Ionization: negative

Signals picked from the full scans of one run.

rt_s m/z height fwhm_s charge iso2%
501 307.775 6.1e0 8 - -
501 167.970 6.1e0 8 - -
502 117.929 1.7e1 12 - -
503 305.778 1.4e1 7 - -
503 322.747 9.9e0 15 - -
504 114.936 7.1e0 16 - -
505 148.902 2.0e1 5 - -
505 262.816 1.7e1 6 - -
505 137.005 1.2e1 7 - -
505 172.867 5.1e0 7 - -
506 320.743 6.1e0 10 - -
507 190.883 1.0e1 6 - -
507 184.883 9.5e0 13 - -
507 201.894 5.1e0 9 - -
508 260.821 1.6e1 15 - -
508 134.896 7.1e0 9 - -
509 118.929 8.8e0 7 - -
510 259.811 1.3e1 8 - -
510 137.008 1.3e1 14 - -
510 300.774 8.1e0 9 - -
510 169.874 7.1e0 4 - -
510 396.727 3.0e0 7 - -
511 760.442 8.1e0 11 - -
512 247.940 4.1e0 6 - -
513 143.898 2.1e1 39 - -
513 103.922 8.1e0 22 - -
513 242.852 6.1e0 10 - -
514 140.899 1.9e1 54 - -
514 145.897 1.6e1 15 - -
514 184.894 8.1e0 7 - -
514 568.226 7.1e0 8 - -
515 174.861 1.7e1 9 - -
515 100.929 1.5e1 21 - -
515 250.933 1.0e1 7 - -
515 302.779 1.0e1 16 - -
515 639.618 4.1e0 9 - -
516 236.868 7.5e0 13 - -
519 189.887 1.0e1 4 - -
519 180.848 9.1e0 6 - -
519 188.883 7.9e0 8 - -
519 378.705 6.9e0 13 - -
520 248.941 1.1e1 11 - -
521 114.931 8.1e0 11 - -
521 163.893 4.2e0 8 - -
522 137.006 1.5e1 11 - -
522 261.815 1.5e1 7 - -
523 211.823 3.0e0 7 - -
524 117.927 1.9e1 60 - -
524 174.863 1.8e1 12 - -
524 244.856 1.3e1 16 - -
524 325.182 4.1e0 7 - -
525 262.814 2.0e1 13 - -
525 176.856 1.5e1 9 - -
525 118.925 1.4e1 10 - -
525 301.785 1.1e1 6 - -
525 142.878 1.1e1 8 - -
526 184.886 8.1e0 9 - -
526 112.981 7.1e0 15 - -
526 404.721 4.1e0 12 - -
528 100.934 2.1e1 24 - -
528 176.852 1.7e1 14 - -
528 187.889 1.2e1 11 - -
528 344.863 8.1e0 8 - -
529 256.812 1.2e1 6 - -
530 304.779 1.2e1 13 - -
531 552.223 1.4e1 6 - -
531 246.933 8.7e0 11 - -
532 174.860 1.4e1 8 - -
532 827.472 4.1e0 6 - -
533 302.780 1.3e1 9 - -
533 401.804 1.1e1 13 - -
533 101.967 9.1e0 5 - -
533 187.845 5.1e0 6 - -
533 390.784 3.0e0 8 - -
534 264.822 9.1e0 6 - -
534 727.435 6.1e0 9 - -
534 123.898 4.1e0 8 - -
535 188.882 6.1e0 7 - -
537 100.930 1.7e1 9 - -
537 145.893 1.0e1 9 - -
537 167.971 5.1e0 10 - -
538 142.890 1.9e1 10 - -
538 633.015 8.1e0 5 - -
539 192.892 6.1e0 8 - -
540 531.071 9.1e0 6 - -
540 789.497 4.1e0 11 - -
541 264.818 9.0e0 6 - -
541 167.974 5.1e0 9 - -
542 202.891 9.1e0 6 - -
542 302.781 8.1e0 8 - -
542 316.755 5.1e0 13 - -
544 531.083 1.6e1 7 - -
545 145.899 1.2e1 14 - -
546 220.823 1.0e1 15 - -
546 136.891 8.1e0 12 - -
546 198.891 6.1e0 6 - -
547 101.967 9.4e0 13 - -
547 180.858 9.1e0 4 - -
548 102.951 1.7e1 8 - -
548 114.934 1.3e1 22 - -
